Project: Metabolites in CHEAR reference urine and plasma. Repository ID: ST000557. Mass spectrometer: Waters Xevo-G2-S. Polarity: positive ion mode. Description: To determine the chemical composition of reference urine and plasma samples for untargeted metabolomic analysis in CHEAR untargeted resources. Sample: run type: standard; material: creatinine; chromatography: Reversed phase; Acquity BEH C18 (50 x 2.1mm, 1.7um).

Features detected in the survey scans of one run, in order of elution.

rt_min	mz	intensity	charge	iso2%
1.74	124.091	9.0e1	-	-
1.74	758.888	5.9e1	-	-
1.75	286.902	1.6e2	-	-
1.75	781.056	5.5e1	-	-
1.77	565.566	1.1e2	-	-
1.79	124.085	9.4e1	-	-
1.80	554.424	1.1e2	-	-
1.80	556.358	6.2e1	-	-
1.82	284.895	1.4e2	-	-
1.82	693.486	9.7e1	-	-
1.82	133.063	9.5e1	-	-
1.82	146.058	8.9e1	-	-
1.84	664.469	8.2e1	-	-
1.84	108.070	7.7e1	-	-
1.84	74.098	6.9e1	-	-
1.84	170.099	5.7e1	-	-
1.84	158.151	5.6e1	-	-
1.86	780.551	1.1e2	-	-
1.86	593.590	1.0e2	-	-
1.86	664.508	5.4e1	-	-
1.87	132.037	1.5e2	-	-
1.87	846.576	7.2e1	-	-
1.87	174.097	5.3e1	-	-
1.89	537.565	1.4e2	-	-
1.89	243.302	1.2e2	-	-
1.91	751.524	1.1e2	-	-
1.93	475.296	1.4e2	-	-
1.93	130.062	7.9e1	-	-
1.94	663.437	8.6e1	-	-
1.94	279.306	7.3e1	-	-
1.94	510.415	5.1e1	-	-
1.96	112.151	1.3e2	-	-
1.96	243.267	7.4e1	-	-
1.98	102.123	1.6e2	-	-
1.98	565.590	1.6e2	-	-
1.98	186.976	9.8e1	-	-
1.98	338.344	9.0e1	-	-
2.00	112.524	1.6e2	-	-
2.00	145.132	1.3e2	-	-
2.01	537.513	1.5e2	-	-
2.01	171.142	1.1e2	-	-
2.01	143.976	1.1e2	-	-
2.01	133.532	8.0e1	-	-
2.03	221.009	8.6e1	-	-
2.03	132.041	8.2e1	-	-
2.03	124.083	8.2e1	-	-
2.03	109.524	7.2e1	-	-
2.05	145.076	7.7e1	-	-
2.05	606.430	6.8e1	-	-
2.08	566.552	1.3e2	-	-
2.10	565.533	1.3e2	-	-
2.10	203.972	1.3e2	-	-
2.10	498.326	6.1e1	-	-
2.11	166.095	9.0e1	-	-
2.11	284.288	6.4e1	-	-
2.11	635.919	5.8e1	-	-
2.13	145.975	1.3e2	-	-
2.13	664.961	1.2e2	-	-
2.13	635.454	1.1e2	2	-
2.15	223.986	1.4e2	-	-
2.15	207.021	1.2e2	-	-
2.15	730.501	1.1e2	-	-
2.15	751.533	9.3e1	-	-
2.15	125.069	7.1e1	-	-
2.15	98.982	5.8e1	-	-
2.16	286.893	1.4e2	-	-
2.16	693.480	9.6e1	-	-
2.18	537.569	9.3e1	-	-
2.18	897.125	7.5e1	-	-
2.18	681.149	7.5e1	-	-
2.18	188.978	6.8e1	-	-
2.22	577.909	9.4e1	-	-
2.24	131.544	1.5e2	-	-
2.24	147.928	9.4e1	-	-
2.24	121.020	8.9e1	-	-
2.24	577.408	7.9e1	-	-
2.25	286.916	1.4e2	-	-
2.25	282.928	1.2e2	-	-
2.25	780.544	1.1e2	-	-
2.27	185.984	7.6e1	-	-
2.29	142.124	9.5e1	-	-
2.29	780.519	5.2e1	-	-
2.29	694.496	5.2e1	-	-
2.30	101.008	1.1e2	-	-
2.30	102.136	8.2e1	-	-
2.30	124.088	7.5e1	-	-
2.32	89.621	1.2e2	-	-
2.36	242.466	1.1e2	-	-
2.36	142.955	9.1e1	-	-
2.37	141.005	1.6e2	-	-
2.39	167.979	1.2e2	-	-
2.41	92.011	1.2e2	-	-
2.42	234.952	8.6e1	-	-
2.44	140.109	1.1e2	-	-
2.46	111.972	1.3e2	-	-
2.46	97.514	1.2e2	-	-
2.47	147.927	8.9e1	-	-
2.49	131.532	1.5e2	-	-
2.49	810.077	6.1e1	-	-
2.51	112.148	7.7e1	-	-
